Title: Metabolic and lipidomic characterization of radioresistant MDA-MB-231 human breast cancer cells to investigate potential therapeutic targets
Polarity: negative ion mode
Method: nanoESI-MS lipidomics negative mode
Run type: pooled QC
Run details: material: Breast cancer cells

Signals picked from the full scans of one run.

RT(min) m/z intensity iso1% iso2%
0.76 607.0 4.8e3 - -
0.76 616.2 5.3e3 - -
0.77 564.8 1.1e4 - -
0.77 818.4 5.6e3 - -
0.77 585.1 1.4e4 - -
0.77 747.6 6.8e3 - -
0.77 788.2 1.1e4 - -
0.77 587.1 6.6e3 - -
0.77 558.8 6.6e3 - -
0.78 568.2 6.6e3 46 -
0.78 537.1 1.2e4 - -
0.78 584.2 8.5e3 - -
0.78 785.1 4.9e3 - -
0.78 582.3 4.8e3 - -
0.78 563.1 1.7e4 - -
0.78 566.0 8.1e3 - -
0.78 615.9 5.7e3 - -
0.79 539.0 5.3e3 - -
0.79 748.7 4.8e3 - -
0.79 558.9 6.2e3 59 -
0.79 789.6 5.2e3 - -
0.79 835.5 4.8e3 - -
0.79 534.4 5.4e3 - -
0.79 583.0 6.8e3 - -
0.79 609.0 6.6e3 - -
0.79 611.2 5.7e3 - -
0.79 592.3 5.3e3 - -
0.80 561.1 6.9e3 - -
0.80 566.4 6.4e3 - -
0.80 584.5 9.5e3 59 -
0.80 578.3 5.4e3 - -
0.80 760.6 6.7e3 - -
0.80 610.0 5.8e3 - -
0.81 808.5 5.3e3 - -
0.81 535.0 9.8e3 - -
0.81 863.6 6.2e3 - -
0.81 886.6 5.4e3 - -
0.81 612.1 5.0e3 - -
0.81 583.0 6.1e3 - -
0.82 608.4 6.3e3 - -
0.82 785.0 5.4e3 - -
0.82 565.0 1.3e4 - -
0.82 761.2 5.5e3 44 -
0.82 610.4 5.4e3 - -
0.82 785.8 1.1e4 - -
0.82 560.9 6.7e3 - -
0.82 808.6 5.6e3 - -
0.82 568.1 5.1e3 - -
0.82 606.7 4.8e3 - -
0.83 788.5 1.0e4 - -
0.83 558.8 6.4e3 - -
0.83 509.1 5.1e3 - -
0.83 611.1 5.4e3 - -
0.83 538.2 5.0e3 - -
0.83 594.1 1.1e4 47 -
0.83 536.1 6.1e3 - -
0.83 789.2 5.3e3 - -
0.83 593.5 5.3e3 - -
0.83 885.7 9.3e3 - -
0.84 787.1 7.3e3 - -
0.84 566.3 6.7e3 - -
0.84 562.4 1.0e4 - -
0.84 885.6 9.5e3 - -
0.84 578.1 6.0e3 46 -
0.84 747.6 7.0e3 - -
0.85 537.3 9.1e3 - -
0.85 886.5 5.5e3 - -
0.85 887.6 7.9e3 52 -
0.85 610.6 4.8e3 - -
0.85 596.2 6.4e3 - -
0.86 595.2 6.3e3 - -
0.86 582.2 4.8e3 - -
0.86 759.8 7.1e3 - -
0.86 596.4 5.3e3 - -
0.86 592.1 4.9e3 - -
0.87 788.5 1.0e4 - -
0.87 534.5 6.1e3 - -
0.87 588.1 4.9e3 - -
0.87 785.6 1.1e4 - -
0.87 561.1 6.2e3 - -
0.87 585.2 1.0e4 - -
0.87 748.6 4.8e3 48 -
0.88 585.0 1.2e4 - -
0.88 584.6 1.2e4 - -
0.88 568.1 6.0e3 - -
0.88 863.6 5.1e3 - -
0.88 537.0 1.2e4 - -
0.88 718.6 4.8e3 - -
0.88 582.8 6.6e3 - -
0.89 885.6 8.7e3 - -
0.89 536.0 6.3e3 - -
0.89 787.3 7.2e3 - -
0.89 560.8 7.1e3 - -
0.90 609.7 5.1e3 - -
0.90 535.5 7.9e3 - -
0.90 785.7 1.0e4 - -
0.90 610.3 6.6e3 - -
0.90 747.6 5.9e3 - -
0.91 585.4 1.0e4 - -
0.91 609.1 6.6e3 - -
0.91 616.2 5.9e3 - -
0.91 592.1 5.1e3 - -
0.91 886.6 7.3e3 85 -
0.92 608.9 7.2e3 - -
0.92 539.0 5.8e3 - -
0.92 560.1 5.1e3 - -
0.93 788.5 1.3e4 - -
0.93 607.5 5.1e3 - -
0.93 535.1 1.0e4 - -
0.93 607.0 6.2e3 - -
0.93 582.3 5.6e3 - -
0.93 747.6 5.3e3 - -
0.93 785.7 1.7e4 - -
0.93 564.1 1.4e4 - -
0.93 818.4 6.4e3 60 -
0.94 759.9 9.5e3 - -
0.94 887.7 5.6e3 - -
0.94 594.4 8.5e3 - -
0.94 562.0 8.4e3 - -
0.94 586.0 7.6e3 - -
0.94 785.2 1.1e4 - -
0.94 586.7 7.8e3 - -
0.94 583.1 7.2e3 - -
0.94 537.1 1.2e4 - -
0.94 535.0 9.7e3 - -
0.94 559.0 7.7e3 - -
0.94 584.0 7.6e3 - -
0.94 808.7 6.1e3 - -
0.94 835.6 5.7e3 76 -
0.94 784.1 5.5e3 - -
0.94 790.4 5.2e3 - -
0.94 565.0 1.3e4 - -
0.94 788.4 1.2e4 - -
0.94 584.3 1.1e4 - -
0.94 788.0 1.1e4 - -
0.94 593.7 6.7e3 - -
0.94 539.0 5.9e3 - -
0.94 606.9 5.5e3 - -
0.95 587.0 1.0e4 59 -
0.95 760.6 9.3e3 - -
0.95 610.3 7.0e3 - -
0.95 616.0 6.5e3 56 -
0.95 585.0 1.6e4 - -
0.95 563.8 1.2e4 - -
0.95 594.2 1.1e4 - -
0.95 885.7 8.7e3 - -
0.95 761.2 8.3e3 - -
0.95 587.2 8.0e3 - -
0.95 610.6 7.6e3 - -
0.95 609.0 7.3e3 - -
0.95 582.4 6.9e3 - -
0.95 509.1 5.8e3 - -
0.95 568.3 5.7e3 - -
0.95 1066.4 5.2e3 - -
0.95 567.3 4.8e3 - -
0.95 786.1 1.8e4 69 -
0.95 807.5 9.4e3 - -
0.95 561.3 9.2e3 - -
0.95 612.9 4.8e3 - -
0.95 583.9 7.5e3 - -
0.95 578.1 5.9e3 54 -
0.95 783.9 5.8e3 - -
0.95 509.1 5.3e3 - -
0.96 788.3 1.2e4 56 -
0.96 807.8 9.8e3 68 -
0.96 566.2 9.1e3 58 -
0.96 747.6 7.2e3 68 -
0.96 563.1 1.9e4 - -
0.96 760.1 1.1e4 - -
0.96 885.5 9.6e3 53 -
0.96 608.4 7.2e3 - -
0.96 559.8 5.0e3 - -
0.96 785.8 1.7e4 - -
0.96 565.2 1.3e4 - -
0.96 760.2 1.2e4 69 -
0.96 808.1 9.0e3 - -
0.96 586.4 8.6e3 - -
0.96 609.0 8.4e3 - -
0.96 758.1 6.1e3 - -
0.96 806.8 5.5e3 - -
0.96 587.6 5.4e3 - -
0.96 568.2 5.3e3 57 -
0.96 556.8 5.2e3 - -
0.96 786.6 1.6e4 67 -
0.96 584.6 1.5e4 - -
0.96 787.1 1.2e4 - -
0.96 807.5 1.1e4 61 -
0.96 789.3 7.1e3 - -
0.96 612.2 7.1e3 - -
0.96 566.5 7.1e3 - -
0.96 610.3 6.8e3 - -
0.96 886.5 5.2e3 - -
0.96 592.2 5.0e3 - -
0.96 1066.6 5.0e3 77 -
0.97 564.2 1.4e4 - -
0.97 536.2 8.2e3 - -
0.97 535.9 6.8e3 - -
0.97 758.0 6.3e3 - -
0.97 596.3 6.2e3 56 -
0.97 582.6 5.7e3 - -
0.97 595.4 5.5e3 - -
0.97 537.1 1.3e4 - -
0.97 536.4 9.1e3 - -
0.97 583.6 5.5e3 - -
0.98 585.1 1.3e4 - -
0.98 585.8 9.4e3 - -
0.98 559.0 8.2e3 - -
0.98 578.2 5.3e3 - -
0.98 557.1 5.2e3 - -
0.98 560.2 5.0e3 - -
0.98 818.6 5.0e3 - -
0.98 612.2 4.9e3 - -
0.98 608.2 7.4e3 - -
0.98 539.2 6.7e3 - -
0.98 511.2 4.8e3 - -
0.99 564.5 1.1e4 - -
0.99 563.1 2.0e4 - -
0.99 611.0 6.8e3 - -
0.99 538.1 5.1e3 - -
1.00 561.6 6.4e3 - -
1.00 607.1 5.0e3 - -
1.00 585.2 1.3e4 - -
1.00 562.1 7.7e3 - -
1.00 785.0 6.1e3 - -
1.00 509.1 5.6e3 - -
1.00 616.2 5.4e3 58 -
1.00 582.4 5.2e3 - -
1.00 887.6 5.2e3 - -
1.00 538.1 5.1e3 - -
1.00 784.3 4.9e3 - -
1.00 562.8 1.5e4 - -
1.00 785.8 1.5e4 - -
1.00 587.0 1.0e4 45 -
1.00 787.5 8.8e3 - -
1.00 807.7 8.2e3 - -
1.00 583.2 7.2e3 - -
1.00 818.4 6.7e3 72 -
1.00 595.1 6.2e3 - -
1.00 611.3 6.0e3 - -
1.00 563.9 1.3e4 - -
1.00 566.1 9.1e3 - -
1.00 808.1 9.1e3 - -
1.00 586.6 7.7e3 - -
1.00 758.1 6.0e3 74 -
1.00 790.4 5.8e3 - -
1.00 747.6 5.3e3 - -
1.00 612.0 5.0e3 - -
1.01 608.9 7.4e3 - -
1.01 761.5 5.7e3 - -
1.01 592.2 4.9e3 - -
1.01 786.4 1.4e4 - -
1.01 536.7 1.0e4 - -
1.01 789.4 6.2e3 74 -
1.01 808.7 6.0e3 75 -
1.01 568.3 5.1e3 - -
1.01 565.7 5.0e3 - -
1.01 835.7 4.8e3 - -
1.02 565.3 1.2e4 50 -
1.02 564.3 1.1e4 - -
1.02 783.9 4.9e3 - -
1.02 585.1 1.3e4 - -
1.02 788.5 1.1e4 46 -
1.02 788.6 1.1e4 48 -
1.02 760.5 9.5e3 - -
1.02 785.3 9.5e3 - -
1.02 559.2 6.8e3 - -
1.02 560.6 5.5e3 - -
1.02 747.6 5.3e3 - -
1.02 613.2 4.8e3 - -
1.02 785.7 1.5e4 - -
1.02 787.1 1.1e4 - -
1.02 594.3 1.1e4 - -
1.02 586.0 8.7e3 - -
1.02 562.3 7.7e3 - -
1.02 611.0 7.5e3 - -
1.02 761.0 5.5e3 - -
1.02 818.4 5.4e3 - -
1.02 609.5 4.9e3 - -
1.25 562.5 6.0e3 - -
1.25 564.4 4.9e3 - -
1.26 563.0 2.5e4 42 -
1.26 585.0 2.1e4 48 -
1.26 585.3 2.0e4 49 -
1.26 786.1 1.6e4 45 -
1.26 535.1 1.3e4 32 -
1.26 584.6 1.3e4 - -
1.26 537.2 1.2e4 33 -
1.26 565.1 1.2e4 53 27
1.26 586.9 1.1e4 51 -
1.26 609.0 1.0e4 51 -
1.26 594.2 8.9e3 49 -
1.26 585.7 8.8e3 - -
1.26 584.1 8.7e3 - -
1.26 583.0 8.5e3 - -
1.26 606.9 8.3e3 35 -
1.26 808.0 8.0e3 52 -
1.26 611.1 8.0e3 61 -
1.26 610.5 7.8e3 37 -
1.26 559.0 7.6e3 57 -
1.26 561.3 7.6e3 - -
1.26 610.8 7.5e3 46 -
1.26 566.2 7.5e3 42 -
1.26 558.7 7.3e3 53 -
1.26 610.0 7.2e3 - -
1.26 608.2 7.1e3 - -
1.26 582.5 6.5e3 54 -
1.26 607.7 6.4e3 - -
1.26 612.9 6.2e3 46 -
1.26 556.8 5.6e3 47 -
1.26 539.2 5.0e3 27 -
1.26 535.9 4.9e3 - -
1.26 534.4 4.8e3 - -
1.26 785.8 1.2e4 67 -
1.26 807.8 9.3e3 55 -
1.26 786.6 8.7e3 66 -
1.26 564.7 8.3e3 - -
1.26 536.8 8.0e3 49 -
1.26 565.2 7.7e3 - -
1.26 788.4 7.6e3 28 -
1.26 885.6 7.2e3 39 20
1.26 788.6 6.9e3 32 -
1.26 807.3 6.8e3 79 -
1.26 561.1 6.7e3 - -
1.26 788.0 6.6e3 61 -
1.26 785.1 6.3e3 - -
1.26 760.4 6.2e3 64 27
1.26 807.0 6.1e3 - -
1.26 608.7 5.4e3 - -
1.26 759.8 5.1e3 - -
1.26 609.5 5.1e3 - -
1.26 786.3 1.1e4 75 -
1.26 785.6 9.5e3 - -
1.26 760.1 6.7e3 60 25
1.26 759.5 4.8e3 - -
1.27 786.1 1.0e4 - -
1.33 584.8 4.8e3 - -
1.34 585.0 5.6e3 51 -
1.34 785.6 5.4e3 - -
1.34 786.1 6.0e3 68 -
1.34 585.1 5.4e3 53 -
1.34 584.7 5.0e3 57 -
1.41 563.0 7.2e3 - -
1.41 584.9 6.4e3 - -
1.41 785.9 6.2e3 - -
1.43 786.2 5.5e3 67 -
1.47 786.3 5.7e3 - -
1.48 785.9 4.9e3 65 -
1.58 785.9 6.0e3 49 -
1.58 563.0 5.4e3 - -
1.70 785.7 5.0e3 - -
1.71 786.2 5.0e3 65 -
1.72 563.0 5.6e3 45 -
1.74 563.2 5.5e3 - -
1.94 562.9 5.3e3 - -
1.94 563.1 6.3e3 53 -
1.95 584.8 5.5e3 44 -
1.95 786.2 5.0e3 - -
1.96 785.9 5.5e3 - -
1.98 786.3 6.1e3 - -
1.98 785.9 5.5e3 - -
